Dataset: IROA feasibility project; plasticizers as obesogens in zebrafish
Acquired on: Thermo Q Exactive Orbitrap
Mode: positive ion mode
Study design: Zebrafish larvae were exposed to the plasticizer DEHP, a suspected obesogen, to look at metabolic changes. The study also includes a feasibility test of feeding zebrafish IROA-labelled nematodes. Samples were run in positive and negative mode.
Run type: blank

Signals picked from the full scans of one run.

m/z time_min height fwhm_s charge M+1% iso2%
161.059 9.38 1.8e4 2 - - -
83.517 9.38 6.9e4 2 - - -
201.112 9.39 7.4e4 4 - - -
90.504 9.39 7.4e4 17 - - -
256.168 9.39 4.3e4 3 1 14 -
245.137 9.39 2.9e4 2 - - -
156.569 9.39 1.7e4 5 - - -
218.138 9.39 1.6e4 1 - - -
223.093 9.40 2.1e4 4 - - -
288.921 9.40 1.6e4 3 - - -
251.125 9.41 2.7e4 7 - - -
81.540 9.41 1.9e4 1 - - -
211.169 9.42 6.0e4 2 1 16 -
103.507 9.42 1.8e4 3 - - -
114.497 9.42 3.1e4 93 - - -
91.524 9.43 1.0e5 8 - - -
199.169 9.43 1.6e4 2 - - -
83.517 9.43 7.3e4 2 - - -
70.514 9.43 3.8e4 5 - - -
99.557 9.43 2.5e4 19 - - -
171.138 9.44 2.6e4 3 - - -
83.037 9.44 4.6e4 6 - - -
245.137 9.44 3.1e4 2 - - -
102.062 9.45 9.6e4 2 - - -
249.109 9.45 1.6e4 4 - - -
267.120 9.45 2.3e4 4 - - -
296.969 9.45 2.0e4 15 - - -
127.989 9.45 1.9e4 2 - - -
83.517 9.46 6.4e4 3 - - -
130.522 9.46 5.6e4 191 - - -
151.005 9.46 1.9e4 2 - - -
169.086 9.46 1.9e4 3 - - -
385.297 9.46 1.8e4 5 - - -
99.014 9.47 6.8e4 19 - - -
73.532 9.47 6.4e4 3 - - -
99.080 9.47 1.9e4 9 - - -
216.159 9.48 2.1e4 2 - - -
183.101 9.48 2.6e4 6 - - -
205.083 9.48 1.8e4 3 - - -
345.226 9.49 9.8e4 2 1 20 -
